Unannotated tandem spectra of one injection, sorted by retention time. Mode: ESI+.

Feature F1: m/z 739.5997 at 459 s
    158.959=34
    199.988=36
    216.919=26
    224.765=29
    226.949=27
    297.282=30
    301.131=25
    378.348=30
    381.297=51
    382.309=25
    385.237=100
    386.243=45
    399.219=33
    416.262=27
    430.740=29
    435.279=30
    499.508=29
    524.655=25
    716.480=31
    735.516=28
    737.514=66
    737.569=25

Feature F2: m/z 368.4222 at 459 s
    184.884=20
    266.888=11
    282.271=14
    283.258=8
    284.278=12
    285.292=5
    315.143=19
    324.328=11
    356.178=22
    360.844=20
    368.427=100

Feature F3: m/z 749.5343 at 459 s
    161.133=12
    184.891=21
    247.041=14
    354.858=13
    361.082=14
    385.245=17
    386.237=18
    386.415=12
    388.284=13
    527.129=13
    530.938=14
    612.056=17
    654.329=15
    693.263=14
    694.370=18
    697.440=15
    709.383=100
    710.385=29
    710.485=14
    711.384=30
    712.361=20
    749.532=34

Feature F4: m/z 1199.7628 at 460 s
    161.133=5
    219.174=5
    231.096=6
    429.909=6
    481.235=5
    611.750=6
    676.423=6
    729.312=4
    731.387=4
    731.423=6
    732.393=5
    792.604=6
    831.600=5
    899.592=4
    901.509=6
    922.607=7
    1018.051=4
    1106.041=5
    1150.556=4
    1185.345=4
    1197.264=5
    1199.764=100

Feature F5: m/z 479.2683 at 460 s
    135.009=19
    167.070=15
    199.094=18
    211.946=15
    250.172=11
    320.141=10
    341.168=9
    341.205=10
    343.116=8
    352.137=7
    379.455=9
    396.222=9
    421.226=15
    433.280=6
    433.333=7
    434.283=6
    451.010=11
    477.362=8
    479.270=100

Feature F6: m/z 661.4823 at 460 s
    129.990=8
    166.197=8
    169.124=7
    184.889=13
    217.127=8
    226.954=6
    233.179=8
    233.793=8
    264.137=8
    354.163=6
    365.246=5
    388.852=7
    399.915=5
    408.739=5
    409.001=6
    480.485=5
    517.173=5
    619.988=6
    658.481=5
    658.959=8
    659.531=5
    661.486=100

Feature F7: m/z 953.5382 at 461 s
    107.048=44
    149.059=31
    163.113=100
    164.110=31
    182.900=28
    252.883=29
    255.234=31
    369.132=28
    415.177=38
    563.235=90
    564.256=37
    578.380=35
    598.268=31
    619.281=62
    620.286=79
    621.261=27
    675.359=49
    699.122=27
    711.276=28
    729.289=27
    731.416=41
    732.401=55

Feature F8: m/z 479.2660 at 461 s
    105.074=15
    140.954=16
    145.184=15
    149.018=16
    175.132=14
    218.143=9
    281.803=16
    283.261=12
    285.799=19
    304.799=13
    362.986=12
    363.165=13
    378.196=13
    393.217=14
    426.463=10
    439.174=12
    440.322=12
    440.940=12
    441.312=11
    477.397=11
    477.462=14
    479.266=100

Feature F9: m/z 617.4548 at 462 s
    139.082=7
    190.119=9
    219.174=15
    242.957=7
    310.314=10
    311.100=7
    336.118=13
    340.089=7
    352.114=10
    379.665=7
    412.158=9
    431.463=8
    438.353=12
    495.946=8
    521.327=8
    527.361=7
    572.413=7
    578.340=10
    580.354=9
    582.278=8
    590.868=8
    617.458=100

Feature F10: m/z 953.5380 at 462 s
    107.064=23
    108.055=22
    149.059=35
    163.112=77
    183.064=22
    203.110=26
    205.122=60
    226.958=22
    259.920=29
    312.303=24
    368.104=23
    471.237=25
    513.263=30
    537.393=27
    563.225=100
    564.221=36
    619.288=80
    620.289=58
    675.358=66
    677.362=29
    731.416=68
    732.380=25

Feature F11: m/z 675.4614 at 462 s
    163.118=35
    178.916=26
    184.883=28
    252.865=26
    256.173=28
    260.961=27
    261.089=37
    281.002=32
    289.127=27
    385.227=26
    401.186=31
    493.905=30
    495.270=32
    537.373=28
    537.410=27
    582.696=26
    630.009=29
    631.079=26
    655.495=27
    666.429=26
    673.461=31
    675.454=100

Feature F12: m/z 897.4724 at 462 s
    107.048=25
    109.058=18
    149.061=37
    163.109=83
    216.148=20
    226.959=19
    300.830=18
    337.864=17
    415.161=26
    416.181=17
    537.398=100
    538.397=35
    563.227=66
    564.235=44
    619.286=35
    620.290=22
    675.340=27
    677.368=23
    711.292=18
    719.743=18
    731.408=18
    766.995=17

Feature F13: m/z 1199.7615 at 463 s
    219.179=4
    220.172=4
    221.184=3
    242.916=3
    265.968=4
    434.889=4
    440.795=3
    471.843=3
    729.339=4
    733.467=4
    789.683=3
    844.513=4
    845.549=3
    900.621=3
    902.629=3
    921.592=5
    922.570=3
    923.556=5
    1033.293=3
    1044.095=4
    1139.103=3
    1199.771=100

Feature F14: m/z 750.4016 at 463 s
    247.100=14
    251.083=12
    273.091=9
    333.086=9
    365.072=9
    441.284=9
    447.169=10
    472.142=9
    620.482=11
    648.842=9
    671.042=9
    680.338=12
    693.346=26
    695.356=19
    696.338=11
    709.383=100
    710.243=9
    710.381=45
    711.377=41
    712.389=21
    747.508=9
    748.539=9

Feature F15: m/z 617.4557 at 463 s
    122.976=59
    193.050=48
    210.974=51
    218.052=48
    219.174=50
    220.185=48
    227.876=49
    240.963=100
    241.201=48
    259.164=92
    266.943=50
    273.180=56
    309.319=48
    336.111=52
    411.844=55
    480.333=49
    543.411=65
    553.853=57
    578.429=55
    613.776=48
    615.414=74
    615.587=51

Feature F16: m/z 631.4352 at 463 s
    135.116=12
    153.022=10
    158.970=10
    170.972=10
    226.961=10
    233.073=11
    252.090=9
    292.147=8
    383.082=9
    408.776=12
    468.408=8
    563.378=8
    575.370=9
    582.894=8
    585.441=12
    587.010=14
    587.313=11
    610.556=8
    627.909=8
    628.424=12
    629.544=9
    631.437=100

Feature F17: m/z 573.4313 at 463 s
    119.942=8
    157.088=9
    173.092=10
    184.886=14
    215.132=8
    265.965=7
    301.204=9
    315.313=8
    324.074=8
    331.953=11
    346.135=9
    375.303=8
    393.206=8
    409.142=8
    415.005=10
    417.884=10
    465.866=8
    483.409=7
    505.316=11
    523.380=8
    565.809=12
    573.431=100

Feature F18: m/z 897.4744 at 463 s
    129.988=44
    140.079=56
    163.113=73
    164.112=82
    219.178=45
    351.145=47
    356.859=46
    471.237=100
    504.127=45
    527.303=53
    537.392=51
    538.395=71
    563.219=92
    564.240=84
    619.293=85
    620.291=52
    621.291=46
    675.351=62
    676.345=66
    731.409=48
    824.465=47
    895.598=72

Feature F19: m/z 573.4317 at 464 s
    156.072=12
    184.132=15
    185.889=12
    217.109=15
    226.958=10
    263.197=12
    297.282=11
    340.805=8
    369.668=8
    374.760=11
    415.231=9
    418.995=9
    420.659=10
    461.315=14
    475.104=8
    486.362=9
    524.272=11
    526.298=14
    531.997=8
    570.881=10
    571.438=12
    573.438=100

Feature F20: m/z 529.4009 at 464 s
    99.044=14
    101.117=9
    121.067=11
    123.947=9
    140.140=9
    185.152=10
    207.067=23
    226.077=10
    282.164=12
    283.267=14
    297.234=9
    305.161=9
    342.258=9
    357.148=10
    408.257=10
    414.814=14
    483.365=12
    525.284=11
    526.969=9
    527.326=11
    527.394=19
    529.408=100

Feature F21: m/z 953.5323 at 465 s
    121.067=25
    149.061=51
    163.113=75
    164.116=33
    269.146=20
    283.268=20
    370.147=21
    415.169=32
    458.204=25
    519.884=21
    541.811=21
    563.225=100
    564.219=21
    565.240=29
    619.292=75
    620.290=54
    675.356=57
    676.349=43
    713.143=20
    731.423=24
    732.415=22
    734.400=21

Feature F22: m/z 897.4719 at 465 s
    106.873=30
    107.055=26
    108.050=25
    163.111=100
    190.089=27
    205.117=25
    220.176=31
    226.956=31
    297.121=26
    415.153=47
    416.176=42
    441.246=29
    537.394=47
    538.411=31
    561.981=27
    563.226=51
    564.237=38
    565.236=25
    619.291=87
    675.357=50
    676.356=34
    852.472=31

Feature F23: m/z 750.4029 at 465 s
    105.074=11
    162.099=10
    184.889=10
    234.037=14
    243.950=15
    251.077=13
    334.952=12
    343.887=11
    430.369=13
    441.275=10
    447.190=10
    518.165=10
    523.206=10
    618.434=11
    693.349=16
    694.364=24
    708.861=11
    709.383=100
    710.218=14
    710.386=26
    711.383=47
    712.372=31

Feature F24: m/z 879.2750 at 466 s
    116.053=10
    172.116=36
    173.122=6
    268.028=5
    286.036=7
    288.038=4
    471.108=100
    472.109=19
    473.104=44
    474.107=10
    475.099=5

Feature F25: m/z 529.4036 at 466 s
    140.143=13
    161.019=13
    161.064=11
    177.111=14
    182.899=9
    185.883=9
    225.072=10
    268.229=12
    270.257=10
    309.134=11
    329.257=11
    418.987=9
    482.389=26
    484.213=9
    495.264=8
    502.956=9
    524.331=16
    526.297=11
    527.421=11
    527.531=10
    527.828=9
    529.406=100

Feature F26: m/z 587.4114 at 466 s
    147.919=23
    158.962=14
    166.983=17
    184.889=30
    198.099=13
    226.954=20
    231.093=14
    236.911=13
    251.995=13
    306.239=19
    310.312=20
    332.809=16
    372.340=17
    382.314=21
    441.325=16
    472.167=28
    570.761=16
    584.376=19
    584.889=22
    585.394=21
    585.693=13
    587.414=100

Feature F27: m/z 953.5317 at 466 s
    135.000=25
    147.080=41
    149.058=45
    163.114=90
    164.112=21
    221.083=21
    330.099=24
    415.177=43
    433.035=21
    480.803=23
    563.229=100
    563.354=22
    564.230=27
    566.244=23
    619.289=72
    620.303=28
    675.353=51
    677.362=35
    711.275=27
    731.411=45
    732.410=30
    879.488=21

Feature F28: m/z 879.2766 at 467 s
    116.053=28
    128.143=7
    172.116=75
    173.120=7
    268.025=6
    286.036=7
    288.037=4
    471.108=100
    472.108=22
    473.104=49
    474.108=13
    475.101=6

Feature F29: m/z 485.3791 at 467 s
    103.076=12
    129.988=12
    142.937=18
    220.950=14
    224.169=13
    241.197=11
    275.795=15
    291.749=8
    296.134=11
    309.039=9
    318.782=10
    327.396=16
    343.131=10
    346.005=17
    418.315=8
    457.067=12
    459.256=14
    482.026=9
    482.293=13
    482.350=10
    483.474=10
    485.383=100

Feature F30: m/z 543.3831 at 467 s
    134.093=74
    149.008=83
    158.960=57
    184.900=89
    185.081=76
    209.114=83
    235.208=78
    256.266=100
    281.142=76
    291.891=67
    308.752=63
    348.174=67
    359.861=65
    432.249=85
    435.233=81
    499.356=59
    517.585=61
    518.800=85
    537.294=67
    540.352=83
    541.385=78
    541.825=65

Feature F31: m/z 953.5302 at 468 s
    107.049=54
    119.052=25
    146.887=31
    149.059=61
    159.079=30
    163.111=74
    164.116=28
    175.159=23
    247.147=23
    365.204=23
    415.179=36
    427.244=23
    544.724=23
    563.228=100
    564.232=42
    565.236=23
    619.290=84
    620.293=49
    675.358=57
    678.418=23
    731.415=37
    732.432=37

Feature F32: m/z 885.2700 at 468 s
    115.020=7
    116.053=38
    119.057=9
    128.145=14
    156.814=7
    172.116=46
    173.122=14
    176.111=7
    270.020=7
    279.240=7
    323.332=8
    371.173=7
    399.159=7
    430.732=7
    471.106=30
    472.107=39
    472.807=9
    473.104=100
    474.106=60
    475.101=80
    476.100=12
    883.530=7

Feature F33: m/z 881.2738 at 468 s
    116.052=23
    118.052=5
    128.146=11
    134.167=5
    135.007=4
    172.117=100
    173.117=9
    174.114=7
    226.961=6
    261.144=5
    268.024=5
    270.018=7
    286.031=6
    286.062=6
    288.040=14
    291.039=4
    397.156=5
    471.107=84
    472.107=30
    473.106=56
    474.106=12
    475.100=14

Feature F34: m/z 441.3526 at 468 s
    107.086=57
    109.067=77
    128.068=100
    176.151=74
    184.892=75
    197.016=74
    199.019=70
    236.167=70
    257.190=81
    269.783=89
    280.882=70
    311.293=74
    318.803=57
    325.268=60
    370.059=79
    373.270=72
    399.251=53
    400.274=62
    409.355=62
    438.512=98
    439.308=72
    439.771=68

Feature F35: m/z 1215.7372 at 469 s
    311.929=12
    464.895=10
    468.774=10
    473.219=11
    485.248=10
    666.892=11
    693.126=11
    693.807=13
    703.540=12
    704.311=13
    704.495=10
    719.359=13
    846.792=11
    850.718=11
    877.943=11
    890.685=9
    1001.722=12
    1047.067=10
    1159.858=14
    1200.767=10
    1212.837=10
    1215.735=100

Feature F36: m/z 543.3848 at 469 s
    121.100=41
    122.094=36
    135.056=37
    169.837=36
    172.109=42
    184.895=46
    212.170=56
    227.882=41
    236.109=37
    258.136=30
    273.898=33
    283.265=38
    324.859=43
    340.324=29
    342.269=32
    498.387=46
    508.879=36
    540.362=37
    540.408=37
    540.848=48
    541.361=47
    543.384=100

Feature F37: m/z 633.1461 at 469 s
    136.863=46
    158.968=45
    169.179=36
    184.895=43
    197.072=37
    224.887=46
    226.956=37
    265.018=38
    281.099=39
    282.187=40
    283.258=48
    300.003=39
    307.181=48
    357.053=44
    364.159=37
    377.229=40
    449.389=37
    570.391=38
    572.161=46
    630.375=52
    631.440=100
    633.154=93

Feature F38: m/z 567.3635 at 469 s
    148.001=25
    158.970=22
    174.988=30
    184.891=20
    184.976=26
    187.055=22
    192.141=27
    226.957=33
    239.091=21
    241.065=19
    302.216=20
    310.304=20
    327.335=18
    338.908=29
    383.120=20
    398.079=30
    466.209=19
    501.106=23
    524.851=21
    565.397=16
    565.444=31
    567.372=100

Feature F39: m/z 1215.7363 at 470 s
    226.957=24
    289.059=16
    294.939=13
    299.090=12
    307.816=18
    357.140=13
    369.890=17
    473.820=11
    585.370=15
    677.884=13
    679.455=13
    748.936=10
    759.567=15
    829.736=11
    961.615=10
    971.516=12
    978.582=11
    1073.905=11
    1198.470=13
    1199.400=11
    1200.728=11
    1215.751=100

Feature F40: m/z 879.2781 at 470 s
    116.054=18
    128.144=14
    128.948=7
    167.184=9
    169.902=7
    172.117=50
    173.114=10
    268.032=10
    270.028=7
    286.042=11
    287.991=7
    305.112=7
    332.134=8
    389.323=7
    441.312=8
    470.950=8
    471.103=100
    472.110=18
    472.197=7
    473.101=45
    474.104=10
    475.107=13

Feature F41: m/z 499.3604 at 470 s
    123.097=18
    124.033=15
    158.970=15
    172.113=18
    184.889=13
    186.155=9
    203.062=13
    217.033=14
    226.942=17
    253.131=11
    260.007=12
    315.150=16
    369.186=14
    369.213=12
    389.889=11
    463.287=15
    478.180=14
    490.779=12
    491.939=11
    494.781=9
    496.332=12
    499.361=100

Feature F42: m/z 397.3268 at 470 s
    199.024=77
    226.957=60
    229.170=46
    243.068=63
    296.298=100
    311.295=84
    312.312=39
    380.278=60
    386.137=26
    389.651=9
    395.217=60

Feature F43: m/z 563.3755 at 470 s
    111.113=19
    195.107=21
    221.921=16
    226.951=38
    245.086=26
    298.340=15
    298.856=16
    327.339=15
    332.388=16
    361.331=17
    402.319=16
    416.302=14
    433.305=18
    493.330=17
    501.364=15
    501.672=20
    519.289=15
    524.322=16
    548.348=23
    560.383=21
    561.391=52
    563.381=100

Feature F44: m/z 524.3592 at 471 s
    174.012=10
    184.892=15
    185.897=16
    190.097=10
    250.081=11
    271.324=11
    279.133=11
    307.149=10
    320.882=15
    321.817=14
    337.171=14
    340.191=13
    370.223=14
    437.249=12
    445.297=12
    471.203=13
    476.458=13
    479.303=11
    517.092=10
    522.319=11
    522.602=24
    524.363=100

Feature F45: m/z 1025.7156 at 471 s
    158.992=75
    224.926=100
    226.951=63
    242.919=88
    247.986=96
    261.112=60
    317.908=61
    427.215=61
    435.179=79
    491.943=72
    534.074=77
    561.697=63
    571.784=70
    637.751=65
    669.243=63
    689.353=72
    782.913=81
    804.014=63
    855.729=81
    859.535=67
    1011.642=72
    1021.350=84

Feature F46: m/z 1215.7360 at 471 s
    194.133=11
    329.254=11
    341.029=12
    345.924=9
    408.165=9
    413.417=13
    455.227=10
    468.856=13
    476.880=8
    553.858=10
    565.828=8
    682.739=10
    760.561=15
    776.783=13
    785.589=17
    1186.273=10
    1201.732=12
    1206.608=9
    1211.175=10
    1212.568=8
    1213.691=8
    1215.740=100

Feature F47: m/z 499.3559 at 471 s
    108.080=44
    129.064=35
    132.091=80
    158.970=85
    184.897=78
    240.852=43
    245.847=89
    255.982=74
    330.686=94
    330.816=54
    339.172=68
    354.116=67
    365.783=100
    370.204=80
    377.010=78
    456.799=24
    496.736=61
    497.340=63
    497.779=35

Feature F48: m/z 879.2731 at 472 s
    116.053=12
    158.962=6
    172.115=15
    173.117=6
    197.981=6
    241.096=5
    257.130=7
    268.019=5
    288.033=10
    294.864=7
    296.028=5
    364.118=6
    393.135=6
    397.166=5
    401.972=6
    471.106=100
    472.107=14
    473.108=36
    474.105=16
    590.825=5
    703.445=5
    875.704=5

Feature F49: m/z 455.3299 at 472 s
    164.008=40
    242.120=52
    349.189=56
    371.162=63
    385.184=88
    451.472=60
    452.301=75
    453.275=100
    453.330=67

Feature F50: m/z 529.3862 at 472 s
    107.972=45
    119.076=48
    133.088=66
    140.147=73
    200.166=46
    236.207=54
    318.143=44
    325.225=56
    341.820=45
    342.266=52
    355.068=45
    362.331=43
    371.415=60
    401.178=45
    419.203=52
    449.322=48
    500.282=45
    521.665=72
    527.335=48
    527.390=54
    527.815=100
    529.382=54

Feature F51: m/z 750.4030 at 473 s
    226.954=7
    333.066=8
    369.271=6
    375.061=7
    385.229=8
    387.211=10
    449.153=7
    471.251=6
    631.438=16
    647.662=9
    653.316=12
    655.354=6
    656.327=7
    693.351=30
    694.349=9
    695.351=12
    696.351=9
    709.383=100
    709.550=7
    710.384=67
    711.388=70
    712.381=36

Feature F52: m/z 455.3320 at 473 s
    139.950=18
    184.895=28
    185.886=39
    234.040=28
    282.007=20
    304.803=28
    307.314=30
    319.220=20
    327.804=42
    352.418=30
    354.255=15
    359.356=30
    365.171=30
    378.158=25
    387.054=46
    393.241=9
    411.182=19
    439.421=20
    452.153=14
    453.221=20
    453.267=35
    455.335=100

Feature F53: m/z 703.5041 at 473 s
    98.068=12
    161.123=13
    167.815=11
    226.954=16
    247.197=14
    254.082=13
    341.022=11
    347.781=11
    366.896=11
    374.232=11
    423.215=13
    479.257=11
    501.285=11
    521.006=18
    531.356=11
    535.338=11
    591.384=15
    592.391=14
    598.299=13
    671.449=12
    701.480=41
    703.503=100

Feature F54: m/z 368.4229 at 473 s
    129.983=12
    172.080=9
    184.892=13
    274.227=9
    321.203=10
    324.325=10
    337.021=11
    338.352=3
    365.293=6
    366.724=8
    368.427=100

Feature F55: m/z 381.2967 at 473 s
    100.959=100
    114.100=100
    324.329=63
    367.170=69

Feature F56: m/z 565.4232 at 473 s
    158.967=20
    184.894=29
    211.165=31
    226.940=28
    274.171=30
    281.299=24
    282.281=21
    305.210=30
    311.318=20
    312.327=22
    313.186=31
    372.175=22
    393.186=24
    429.370=22
    447.274=34
    497.318=26
    506.799=24
    508.413=21
    520.170=22
    549.347=22
    562.878=26
    563.384=100

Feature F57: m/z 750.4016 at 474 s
    226.955=8
    257.189=7
    333.057=8
    335.076=10
    387.212=11
    523.362=7
    604.997=8
    653.328=8
    654.326=8
    659.165=7
    664.929=10
    693.349=25
    694.363=10
    695.348=8
    707.654=9
    709.380=100
    710.381=50
    711.379=83
    712.384=30
    713.375=11
    713.411=10
    746.820=9

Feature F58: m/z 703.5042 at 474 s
    123.115=11
    158.960=10
    279.144=10
    294.940=10
    334.868=10
    359.862=11
    362.936=12
    390.311=10
    422.237=12
    430.877=10
    479.263=22
    480.274=10
    537.323=10
    585.473=10
    587.415=10
    591.385=20
    592.391=17
    605.452=12
    647.450=10
    700.619=11
    701.474=12
    703.510=100

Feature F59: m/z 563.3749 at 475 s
    105.072=27
    133.067=30
    158.960=29
    179.069=23
    181.074=28
    181.128=25
    197.082=28
    198.079=27
    221.898=24
    225.148=29
    225.285=27
    226.952=44
    281.298=29
    292.144=33
    310.325=25
    369.206=27
    496.843=28
    543.810=37
    560.384=36
    560.421=39
    561.387=69
    563.372=100

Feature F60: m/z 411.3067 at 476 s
    133.030=30
    138.033=41
    169.008=43
    170.006=33
    172.002=44
    184.911=54
    275.171=18
    287.880=45
    359.247=20
    367.155=33
    377.157=37
    394.110=11
    396.417=32
    411.311=100

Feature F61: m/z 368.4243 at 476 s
    116.055=10
    133.104=6
    146.008=12
    162.120=5
    175.009=9
    183.129=9
    184.895=13
    228.039=11
    268.265=9
    309.103=4
    309.824=1
    313.112=14
    319.159=5
    324.331=13
    328.929=12
    354.064=11
    355.000=9
    355.439=10
    365.787=9
    368.426=100

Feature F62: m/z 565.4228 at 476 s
    122.090=28
    133.065=30
    151.078=33
    153.096=28
    158.967=25
    161.062=31
    179.070=30
    185.114=27
    197.082=33
    255.236=33
    279.084=34
    281.012=28
    283.265=26
    294.714=31
    333.151=28
    451.219=26
    478.843=32
    503.333=51
    512.168=32
    562.388=32
    563.378=100
    563.558=28

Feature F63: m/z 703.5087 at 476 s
    158.970=16
    184.897=22
    200.944=16
    226.949=31
    253.068=17
    298.241=15
    379.134=17
    411.259=16
    423.190=15
    424.235=18
    479.254=29
    506.342=18
    517.306=16
    569.138=16
    591.390=40
    592.388=16
    593.392=18
    647.475=19
    668.338=16
    699.434=16
    701.488=30
    703.518=100

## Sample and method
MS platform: maXis
Preparation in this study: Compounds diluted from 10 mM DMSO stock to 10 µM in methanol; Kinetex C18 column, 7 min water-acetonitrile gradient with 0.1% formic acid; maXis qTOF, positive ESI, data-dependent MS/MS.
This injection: method: Bruker maXis qTOF, positive ESI, C18 reversed phase LC-MS/MS; run type: standard
Dataset: NIH Natural Products Library
Repository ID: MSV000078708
